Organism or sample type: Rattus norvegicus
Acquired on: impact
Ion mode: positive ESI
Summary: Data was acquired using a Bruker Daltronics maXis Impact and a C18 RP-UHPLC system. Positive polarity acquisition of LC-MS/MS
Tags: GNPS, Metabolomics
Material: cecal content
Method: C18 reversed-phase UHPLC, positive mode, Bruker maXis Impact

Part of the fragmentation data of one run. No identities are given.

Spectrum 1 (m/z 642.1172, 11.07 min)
**Dominant (50-100%)** 375.233, 389.252, 402.257, 433.274, 447.291, 460.299, 505.328, 549.359, 563.373, 621.419

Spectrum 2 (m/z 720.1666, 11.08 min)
**Dominant (50-100%)** 117.090, 175.131, 389.249, 447.291
**Major (15-50%)** 99.080, 157.121, 490.308, 563.370, 667.424, 679.462

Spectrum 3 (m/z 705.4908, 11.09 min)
**Dominant (50-100%)** 117.090, 157.120, 175.131, 233.172, 505.328, 702.137, 702.472
**Major (15-50%)** 115.073, 679.456, 702.807

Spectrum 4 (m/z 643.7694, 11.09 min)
**Dominant (50-100%)** 643.769
**Minor (4-15%)** 117.090, 175.130, 375.234, 389.248, 431.277, 433.275, 447.290, 491.315
**Trace (0-4%)** 621.415

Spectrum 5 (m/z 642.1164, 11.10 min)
**Dominant (50-100%)** 117.090, 375.233, 389.247, 431.276, 433.274, 447.291, 505.331, 563.374, 607.398, 621.414

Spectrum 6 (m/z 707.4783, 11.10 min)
**Dominant (50-100%)** 707.477
**Minor (4-15%)** 99.080, 117.090, 438.289, 439.274, 447.290, 497.319, 505.333, 563.373, 621.416

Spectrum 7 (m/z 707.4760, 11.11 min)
**Dominant (50-100%)** 707.477
**Minor (4-15%)** 115.075, 117.089, 175.132, 389.247, 410.254, 447.289, 497.318, 505.333, 563.372

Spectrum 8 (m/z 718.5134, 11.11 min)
**Dominant (50-100%)** 117.090, 175.132, 447.289, 563.376, 621.415, 679.456, 716.474, 716.808
**Major (15-50%)** 505.331, 548.351

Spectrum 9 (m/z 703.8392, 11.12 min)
**Dominant (50-100%)** 117.090, 157.121, 175.132, 389.249, 447.289, 505.334, 563.374, 621.414, 679.456, 702.140

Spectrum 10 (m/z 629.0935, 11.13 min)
**Dominant (50-100%)** 629.093
**Minor (4-15%)** 175.131, 380.245, 389.249, 438.286, 447.291, 467.308, 505.332, 563.375, 621.418

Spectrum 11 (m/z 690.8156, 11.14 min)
**Dominant (50-100%)** 117.089, 175.132, 389.246, 417.265, 438.285, 475.304, 505.333, 679.456, 687.464, 687.794

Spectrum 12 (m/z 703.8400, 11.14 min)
**Dominant (50-100%)** 117.090, 157.121, 175.131, 389.249, 447.292, 468.296, 505.333, 526.340, 621.414, 679.457

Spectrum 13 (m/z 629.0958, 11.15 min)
**Dominant (50-100%)** 629.093
**Minor (4-15%)** 117.091, 389.248, 409.266, 438.289, 447.292, 467.307, 505.328, 563.378, 621.415

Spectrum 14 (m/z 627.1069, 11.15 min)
**Dominant (50-100%)** 380.241, 389.247, 447.291, 505.332, 563.374, 621.417
**Major (15-50%)** 175.133, 409.268, 467.305, 496.327

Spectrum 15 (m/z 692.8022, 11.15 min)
**Dominant (50-100%)** 692.803
**Minor (4-15%)** 117.089, 389.250, 446.283, 447.291, 463.285, 505.330, 563.377, 621.415, 679.456

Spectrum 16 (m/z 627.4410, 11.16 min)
**Dominant (50-100%)** 117.090, 389.249, 409.264, 438.287, 447.291, 505.335, 563.373, 621.417
**Major (15-50%)** 380.241, 467.305

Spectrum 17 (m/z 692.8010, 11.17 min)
**Dominant (50-100%)** 692.802
**Minor (4-15%)** 175.131, 389.249, 409.267, 447.291, 475.303, 504.324, 505.332, 563.372, 679.455

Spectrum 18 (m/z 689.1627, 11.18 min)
**Dominant (50-100%)** 117.090, 175.131, 388.240, 405.247, 446.283, 447.290, 475.307, 505.334, 563.377, 679.456

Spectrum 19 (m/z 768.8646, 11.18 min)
**Dominant (50-100%)** 115.074, 117.090, 133.083, 157.121, 175.132, 233.172, 765.511, 765.843
**Major (15-50%)** 99.079, 766.517

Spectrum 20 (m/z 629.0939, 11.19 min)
**Dominant (50-100%)** 629.094
**Minor (4-15%)** 389.249, 409.266, 438.288, 447.290, 467.305, 505.334, 563.374, 621.414
**Trace (0-4%)** 496.330

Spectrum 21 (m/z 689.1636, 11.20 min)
**Dominant (50-100%)** 117.089, 157.122, 175.132, 389.247, 446.288, 447.291, 505.328, 521.329, 563.374, 679.458

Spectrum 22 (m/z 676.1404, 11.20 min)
**Dominant (50-100%)** 117.090, 419.257, 447.289, 505.331, 563.375, 593.384, 621.419, 651.430, 673.119, 673.452

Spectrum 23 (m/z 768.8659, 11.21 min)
**Dominant (50-100%)** 99.081, 117.090, 175.131, 233.174, 765.508, 765.851
**Major (15-50%)** 133.085, 177.113, 403.249, 535.339

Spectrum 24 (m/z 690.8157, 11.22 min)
**Dominant (50-100%)** 99.080, 117.090, 175.132, 389.250, 405.245, 446.282, 447.289, 505.334, 563.373, 679.458

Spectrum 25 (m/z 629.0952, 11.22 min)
**Dominant (50-100%)** 629.094
**Minor (4-15%)** 117.090, 389.250, 409.266, 438.288, 447.291, 505.332, 563.375, 621.419
**Trace (0-4%)** 380.246

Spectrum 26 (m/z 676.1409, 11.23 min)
**Dominant (50-100%)** 117.090, 175.132, 389.249, 395.251, 447.292, 453.291, 477.302, 505.332, 535.346, 651.423

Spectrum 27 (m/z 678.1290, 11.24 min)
**Dominant (50-100%)** 678.126
**Minor (4-15%)** 389.249, 395.252, 409.266, 419.261, 424.272, 447.289, 453.295, 477.302, 621.417

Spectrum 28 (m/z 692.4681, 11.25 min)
**Dominant (50-100%)** 692.469
**Minor (4-15%)** 117.090, 447.291, 505.333
**Trace (0-4%)** 389.248, 409.265, 417.262, 446.281, 563.377, 621.418

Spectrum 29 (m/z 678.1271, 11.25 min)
**Dominant (50-100%)** 678.128
**Minor (4-15%)** 117.090, 389.251, 419.260, 424.270, 447.290, 482.311, 505.332, 563.376, 621.415

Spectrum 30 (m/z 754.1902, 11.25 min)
**Dominant (50-100%)** 99.080, 115.075, 117.090, 157.121, 175.130, 665.444, 750.829, 751.170
**Major (15-50%)** 419.263, 751.500

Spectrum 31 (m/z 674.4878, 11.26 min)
**Dominant (50-100%)** 117.090, 175.131, 389.250, 419.259, 447.291, 453.294, 505.333, 511.334, 621.419, 651.428

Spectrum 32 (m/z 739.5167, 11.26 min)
**Dominant (50-100%)** 117.090, 736.161, 736.495, 736.830
**Major (15-50%)** 157.123, 175.131, 695.455, 709.468, 737.164, 737.499

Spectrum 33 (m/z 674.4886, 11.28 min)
**Dominant (50-100%)** 117.090, 175.131, 389.251, 395.250, 419.261, 447.291, 482.313, 505.332, 563.373, 621.415

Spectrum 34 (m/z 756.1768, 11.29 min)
**Dominant (50-100%)** 756.178
**Minor (4-15%)** 87.043, 99.079, 117.090, 157.121, 175.130, 233.174, 447.292, 489.319, 679.455

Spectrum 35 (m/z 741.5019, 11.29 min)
**Dominant (50-100%)** 741.502
**Minor (4-15%)** 99.079, 117.091, 175.131, 395.254, 446.287, 460.300, 475.302, 482.311, 490.312

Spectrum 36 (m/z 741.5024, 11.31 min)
**Dominant (50-100%)** 741.503
**Minor (4-15%)** 117.091, 151.083, 157.122, 175.133, 692.470
**Trace (0-4%)** 431.276, 433.273, 475.303, 505.333

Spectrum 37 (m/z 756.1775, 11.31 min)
**Dominant (50-100%)** 756.176
**Minor (4-15%)** 117.090, 133.085, 389.249, 425.260, 447.290, 467.305, 483.305, 505.336, 541.350

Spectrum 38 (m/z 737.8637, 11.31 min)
**Dominant (50-100%)** 117.090, 175.132, 736.163
**Major (15-50%)** 87.044, 157.123, 233.175, 389.250, 403.250, 519.331, 548.356

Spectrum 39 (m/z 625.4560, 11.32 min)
**Dominant (50-100%)** 622.028
**Major (15-50%)** 447.290, 505.335, 621.417, 623.031
**Minor (4-15%)** 117.090, 389.248, 467.309, 540.005, 563.375

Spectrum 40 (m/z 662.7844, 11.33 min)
**Dominant (50-100%)** 662.783
**Minor (4-15%)** 117.090, 389.252, 402.259, 409.264, 438.288, 447.292, 505.332, 549.356, 563.375

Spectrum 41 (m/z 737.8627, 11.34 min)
**Dominant (50-100%)** 99.079, 117.090, 175.131, 233.174, 438.290, 490.314, 505.335, 563.373, 679.463, 735.482

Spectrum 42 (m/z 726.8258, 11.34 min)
**Dominant (50-100%)** 726.827
**Minor (4-15%)** 99.080, 117.090, 389.254, 447.291, 477.302, 563.376, 709.474
**Trace (0-4%)** 175.130, 395.251

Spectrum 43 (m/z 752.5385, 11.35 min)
**Dominant (50-100%)** 117.091, 175.130, 233.173, 425.262, 447.292, 454.283, 483.304, 563.373, 679.458, 750.167

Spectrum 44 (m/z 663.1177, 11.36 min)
**Dominant (50-100%)** 663.118
**Minor (4-15%)** 117.090, 389.250, 409.262, 433.278, 447.292, 505.332
**Trace (0-4%)** 489.321, 491.317, 621.415

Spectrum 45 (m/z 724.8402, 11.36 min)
**Dominant (50-100%)** 117.091, 157.122, 175.130, 721.487
**Major (15-50%)** 99.079, 447.288, 563.374, 621.418, 721.821, 722.161

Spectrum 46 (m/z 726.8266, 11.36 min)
**Dominant (50-100%)** 726.827
**Minor (4-15%)** 117.091, 380.243, 395.251, 439.276, 446.282, 447.293, 497.325, 504.329, 563.376

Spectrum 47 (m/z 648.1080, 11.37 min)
**Dominant (50-100%)** 648.107
**Minor (4-15%)** 389.250, 409.266, 438.292, 447.293, 467.310, 505.335, 563.372, 621.417, 628.761

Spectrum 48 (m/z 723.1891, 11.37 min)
**Dominant (50-100%)** 117.091, 157.121, 175.132, 446.283, 447.293, 497.319, 563.375, 721.489
**Major (15-50%)** 99.079, 505.337

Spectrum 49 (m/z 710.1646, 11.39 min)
**Dominant (50-100%)** 706.812, 707.143, 707.476, 707.814
**Major (15-50%)** 115.076, 117.090, 175.133, 504.330, 695.458, 708.150

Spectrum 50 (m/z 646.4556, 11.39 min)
**Dominant (50-100%)** 117.090, 389.254, 438.292, 447.294, 467.309, 505.333, 563.377, 621.416, 643.437, 643.770

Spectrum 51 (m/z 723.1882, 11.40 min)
**Dominant (50-100%)** 99.080, 117.090, 157.122, 175.132, 389.252, 447.291, 505.333, 621.419, 681.435, 721.484

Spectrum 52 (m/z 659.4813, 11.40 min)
**Dominant (50-100%)** 117.090, 375.236, 389.251, 431.277, 433.277, 447.292, 491.319, 505.333, 563.377, 621.418

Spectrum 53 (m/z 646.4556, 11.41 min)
**Dominant (50-100%)** 117.091, 389.250, 409.265, 438.289, 447.292, 467.306, 505.335, 563.376, 621.418
**Major (15-50%)** 643.440

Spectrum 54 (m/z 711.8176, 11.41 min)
**Dominant (50-100%)** 711.817
**Minor (4-15%)** 117.090, 405.246, 417.262, 446.284, 621.424
**Trace (0-4%)** 409.266, 447.291, 504.323, 679.460

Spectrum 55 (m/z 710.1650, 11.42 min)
**Dominant (50-100%)** 117.089, 175.133, 405.243, 447.293, 505.331, 707.144, 707.476, 707.815
**Major (15-50%)** 115.075, 388.241

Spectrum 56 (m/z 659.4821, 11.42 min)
**Dominant (50-100%)** 117.090, 175.132, 389.252, 402.260, 431.277, 433.276, 447.293, 491.319, 505.335, 621.416

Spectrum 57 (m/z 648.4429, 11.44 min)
**Dominant (50-100%)** 648.442
**Minor (4-15%)** 117.091, 380.247, 389.250, 409.265, 438.287, 447.293, 505.334, 563.374, 621.418

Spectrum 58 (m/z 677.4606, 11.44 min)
**Dominant (50-100%)** 677.459
**Minor (4-15%)** 117.090, 389.250, 424.271, 438.293, 447.289, 621.417
**Trace (0-4%)** 99.081, 115.075, 477.302

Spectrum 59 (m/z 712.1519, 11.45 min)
**Dominant (50-100%)** 712.152
**Minor (4-15%)** 99.080, 117.089, 157.120, 389.250, 405.245, 446.285, 447.292, 621.418, 679.460

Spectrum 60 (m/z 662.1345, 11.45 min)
**Dominant (50-100%)** 117.090, 389.250, 431.279, 433.278, 447.294, 460.301, 489.318, 491.317, 607.404, 621.417

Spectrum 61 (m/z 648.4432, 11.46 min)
**Dominant (50-100%)** 648.443
**Minor (4-15%)** 389.252, 409.267, 438.287, 447.292, 467.310, 496.327, 505.334, 563.378, 621.419

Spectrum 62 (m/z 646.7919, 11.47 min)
**Dominant (50-100%)** 175.134, 380.246, 389.250, 447.291, 505.334, 563.376, 621.422
**Major (15-50%)** 117.090, 409.266, 438.291

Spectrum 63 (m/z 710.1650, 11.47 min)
**Dominant (50-100%)** 117.090, 157.120, 175.133, 417.267, 446.287, 447.292, 505.334, 621.419, 679.460, 695.455

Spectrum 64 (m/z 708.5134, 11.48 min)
**Dominant (50-100%)** 117.090, 175.132, 389.252, 405.245, 447.291, 463.286, 505.335, 563.375, 621.419, 679.462

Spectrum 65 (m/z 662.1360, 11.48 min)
**Dominant (50-100%)** 117.090, 389.249, 402.259, 409.267, 431.281, 447.293, 505.331, 549.359, 563.376, 621.418

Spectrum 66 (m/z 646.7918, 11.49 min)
**Dominant (50-100%)** 117.091, 380.244, 389.251, 409.267, 438.289, 447.293, 505.335, 563.376, 621.417
**Major (15-50%)** 467.310

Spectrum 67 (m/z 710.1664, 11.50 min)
**Dominant (50-100%)** 117.090, 175.132, 389.252, 409.268, 446.285, 447.293, 505.334, 563.375, 679.462, 695.454

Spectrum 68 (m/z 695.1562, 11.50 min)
**Dominant (50-100%)** 117.090, 175.133, 380.243, 389.250, 395.251, 447.291, 453.298, 692.135, 692.469, 692.803

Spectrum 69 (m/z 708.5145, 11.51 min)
**Dominant (50-100%)** 117.091, 389.251, 405.247, 417.267, 438.289, 446.286, 447.293, 505.335, 563.379, 621.418

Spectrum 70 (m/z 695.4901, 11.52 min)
**Dominant (50-100%)** 117.090, 175.133, 389.250, 419.262, 447.293, 505.335, 563.374, 621.419, 679.459, 692.469

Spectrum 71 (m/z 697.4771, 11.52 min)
**Dominant (50-100%)** 697.477
**Minor (4-15%)** 389.254, 409.268, 424.275, 447.294, 453.295, 511.332, 563.376, 621.417, 679.460

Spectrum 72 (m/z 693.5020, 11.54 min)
**Dominant (50-100%)** 117.090, 175.132, 389.252, 424.274, 438.283, 447.294, 467.309, 535.344, 621.416, 679.460

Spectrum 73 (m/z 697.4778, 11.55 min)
**Dominant (50-100%)** 697.478
**Minor (4-15%)** 117.091, 419.264, 424.272, 447.291, 453.294, 505.333, 511.337, 621.421, 679.461

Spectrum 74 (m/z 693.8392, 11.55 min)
**Dominant (50-100%)** 117.091, 175.132, 389.250, 419.263, 424.272, 447.293, 453.294, 505.335, 563.375, 621.421

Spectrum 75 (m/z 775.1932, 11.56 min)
**Dominant (50-100%)** 775.194
**Minor (4-15%)** 99.080
**Trace (0-4%)** 117.090, 133.085, 233.173, 439.280, 483.307, 490.313, 711.449, 726.495

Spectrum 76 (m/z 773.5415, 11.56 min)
**Dominant (50-100%)** 89.060, 99.080, 115.075, 117.091, 157.121, 175.132, 769.844, 770.184, 770.516
**Major (15-50%)** 723.493

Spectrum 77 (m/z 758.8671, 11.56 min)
**Dominant (50-100%)** 755.844
**Major (15-50%)** 99.080, 115.075, 117.092, 157.122, 175.133, 711.812, 755.501, 756.185, 756.516

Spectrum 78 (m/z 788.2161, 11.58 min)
**Dominant (50-100%)** 99.080, 117.092, 157.121, 175.132, 438.287, 447.292, 563.369, 679.464, 737.502, 785.527

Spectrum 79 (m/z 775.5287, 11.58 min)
**Dominant (50-100%)** 775.527
**Minor (4-15%)** 87.044, 99.081, 117.091, 157.122, 175.133, 409.267, 432.273, 447.293, 454.285

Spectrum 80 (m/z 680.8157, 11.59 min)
**Dominant (50-100%)** 677.462, 677.798, 678.135, 678.447
**Major (15-50%)** 115.075, 117.089, 431.281, 433.282, 678.696, 678.952

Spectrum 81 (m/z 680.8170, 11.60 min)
**Dominant (50-100%)** 677.463, 677.798, 678.129, 678.452
**Major (15-50%)** 175.134, 433.279, 447.295, 460.301, 505.335, 665.450

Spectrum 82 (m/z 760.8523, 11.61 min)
**Dominant (50-100%)** 760.853
**Minor (4-15%)** 117.090, 175.133, 447.296, 475.303, 490.316, 540.357, 621.416, 709.478, 711.824

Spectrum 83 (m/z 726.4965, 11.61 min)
**Dominant (50-100%)** 726.495
**Minor (4-15%)** 99.080, 233.175, 439.279, 447.295, 468.297, 505.333, 507.310, 563.372, 679.468

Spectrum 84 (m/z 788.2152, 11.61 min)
**Dominant (50-100%)** 99.080, 117.090, 144.076, 175.132, 389.247, 447.285, 505.333, 563.370, 621.411, 679.457

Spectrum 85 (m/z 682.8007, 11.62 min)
**Dominant (50-100%)** 682.802
**Minor (4-15%)** 186.124, 389.252, 402.260, 409.272, 447.295, 489.323, 491.321, 505.337, 679.459

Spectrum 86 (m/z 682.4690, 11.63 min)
**Dominant (50-100%)** 682.469
**Minor (4-15%)** 389.253, 433.278, 447.292, 467.313, 505.335, 607.399, 621.420, 665.446, 679.461

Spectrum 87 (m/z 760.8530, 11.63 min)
**Dominant (50-100%)** 760.854
**Minor (4-15%)** 99.079, 117.090, 133.086, 157.121, 175.132, 497.324, 519.337, 679.459, 737.509

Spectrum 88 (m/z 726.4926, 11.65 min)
**Dominant (50-100%)** 726.495
**Minor (4-15%)** 99.080, 117.091, 226.951, 391.231, 447.291, 467.314, 468.307, 497.321, 682.461

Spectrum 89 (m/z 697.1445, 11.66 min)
**Dominant (50-100%)** 697.144
**Minor (4-15%)** 395.252
**Trace (0-4%)** 117.091, 409.269, 419.264, 438.290, 482.316, 505.335, 511.337, 563.377

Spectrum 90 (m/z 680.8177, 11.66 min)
**Dominant (50-100%)** 117.090, 175.133, 402.260, 431.282, 433.279, 447.295, 505.334, 563.382, 621.420, 665.449

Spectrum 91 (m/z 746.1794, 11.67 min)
**Dominant (50-100%)** 746.177
**Minor (4-15%)** 99.080, 115.076, 117.091, 157.119, 438.291, 439.279, 447.295, 497.321, 505.334

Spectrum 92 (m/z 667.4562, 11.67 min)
**Dominant (50-100%)** 667.458
**Minor (4-15%)** 117.091, 175.132, 409.273, 438.290, 447.291, 467.307, 505.337, 563.375, 621.417

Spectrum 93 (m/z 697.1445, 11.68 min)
**Dominant (50-100%)** 697.145
**Minor (4-15%)** 117.090, 438.290, 453.296, 621.421
**Trace (0-4%)** 395.249, 409.269, 424.274, 511.337, 651.431

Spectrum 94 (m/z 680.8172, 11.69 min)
**Dominant (50-100%)** 117.091, 389.251, 409.266, 433.278, 447.293, 491.320, 549.359, 607.405, 621.420, 665.446

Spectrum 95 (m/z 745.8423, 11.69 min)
**Dominant (50-100%)** 745.843
**Minor (4-15%)** 117.091, 526.344
**Trace (0-4%)** 175.133, 389.253, 438.290, 439.281, 447.290, 505.334, 563.381

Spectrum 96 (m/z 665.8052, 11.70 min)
**Dominant (50-100%)** 389.250, 447.293, 467.310, 505.334, 621.419, 662.788, 663.119, 663.455
**Major (15-50%)** 226.952, 438.291

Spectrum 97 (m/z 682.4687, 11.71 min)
**Dominant (50-100%)** 682.468
**Minor (4-15%)** 117.091, 402.261, 447.294, 505.337, 665.449, 679.460
**Trace (0-4%)** 389.253, 489.320, 491.319

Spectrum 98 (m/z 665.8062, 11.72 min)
**Dominant (50-100%)** 117.090, 175.133, 389.252, 409.268, 438.289, 447.292, 505.335, 621.422, 662.786, 663.122

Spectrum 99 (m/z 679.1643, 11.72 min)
**Dominant (50-100%)** 117.091, 389.250, 431.280, 438.289, 447.293, 460.303, 491.322, 505.335, 607.404, 665.448

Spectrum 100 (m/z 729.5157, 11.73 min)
**Dominant (50-100%)** 117.090, 157.124, 726.487
**Major (15-50%)** 175.133, 395.252, 409.269, 447.292, 475.311, 726.163, 726.832

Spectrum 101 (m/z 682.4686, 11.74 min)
**Dominant (50-100%)** 682.469
**Minor (4-15%)** 431.281, 447.293, 505.336
**Trace (0-4%)** 117.091, 389.253, 409.271, 460.305, 665.444, 679.462

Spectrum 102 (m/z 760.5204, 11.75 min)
**Dominant (50-100%)** 760.519
**Minor (4-15%)** 99.080, 117.091, 175.132, 403.249, 432.271, 438.288, 447.296, 467.312, 519.329

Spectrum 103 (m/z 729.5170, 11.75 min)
**Dominant (50-100%)** 99.080, 117.091, 175.133, 405.244, 446.287, 475.308, 563.380, 637.414, 726.161, 726.497

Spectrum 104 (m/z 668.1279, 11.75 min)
**Dominant (50-100%)** 668.128
**Minor (4-15%)** 380.245, 389.252, 409.268, 438.290, 447.294, 467.313, 505.335, 563.378, 621.422

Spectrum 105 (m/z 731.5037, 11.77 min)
**Dominant (50-100%)** 731.504
**Minor (4-15%)** 117.090, 417.265, 446.287, 447.293, 475.305, 504.329, 505.335, 621.422, 679.467

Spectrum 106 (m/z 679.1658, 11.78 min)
**Dominant (50-100%)** 99.080, 117.090, 175.133, 380.250, 431.281, 433.278, 438.292, 447.294, 460.303, 621.417

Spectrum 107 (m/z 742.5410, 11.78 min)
**Dominant (50-100%)** 117.091, 175.133, 439.277, 447.291, 467.310, 468.304, 497.321, 505.333, 526.342, 563.374

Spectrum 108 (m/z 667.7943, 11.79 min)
**Dominant (50-100%)** 667.795
**Minor (4-15%)** 117.091, 389.252, 409.269, 438.290, 447.295, 467.311, 505.337, 563.378, 621.421

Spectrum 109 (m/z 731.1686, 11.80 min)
**Dominant (50-100%)** 731.169
**Minor (4-15%)** 117.091, 417.267
**Trace (0-4%)** 175.132, 388.246, 446.289, 447.294, 504.332, 505.338, 679.463

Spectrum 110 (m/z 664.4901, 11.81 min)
**Dominant (50-100%)** 117.091, 389.252, 409.270, 438.293, 447.294, 467.311, 496.334, 505.335, 563.380, 621.423

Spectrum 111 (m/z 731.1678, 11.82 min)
**Dominant (50-100%)** 731.169
**Minor (4-15%)** 117.091, 447.296
**Trace (0-4%)** 175.133, 405.248, 446.289, 505.337, 563.377, 621.422, 679.461

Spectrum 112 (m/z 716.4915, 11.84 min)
**Dominant (50-100%)** 716.492
**Minor (4-15%)** 99.080, 117.090, 438.286, 447.296, 453.298, 482.313, 496.335, 511.334
**Trace (0-4%)** 409.267

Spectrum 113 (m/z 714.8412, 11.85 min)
**Dominant (50-100%)** 117.091, 389.252, 409.270, 419.264, 424.275, 540.357, 621.425, 651.425, 679.467, 711.817

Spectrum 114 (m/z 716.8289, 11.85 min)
**Dominant (50-100%)** 716.828
**Minor (4-15%)** 395.255, 409.272, 419.260, 424.273, 453.295, 467.314, 477.303, 563.380, 709.475

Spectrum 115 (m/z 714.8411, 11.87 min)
**Dominant (50-100%)** 115.076, 117.091, 175.133, 419.264, 438.288, 447.297, 453.297, 505.339, 621.420, 679.468

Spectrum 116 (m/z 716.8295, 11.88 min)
**Dominant (50-100%)** 716.829
**Minor (4-15%)** 117.091, 419.261, 424.277, 438.291, 447.297, 453.297, 482.320, 496.332, 709.478

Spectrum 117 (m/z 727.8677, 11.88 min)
**Dominant (50-100%)** 117.090, 175.135, 389.252, 447.293, 475.311, 505.335, 563.377, 621.423, 679.464, 685.442

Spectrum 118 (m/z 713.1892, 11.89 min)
**Dominant (50-100%)** 117.091, 175.134, 409.269, 424.277, 438.294, 447.295, 496.333, 511.341, 621.424, 679.464
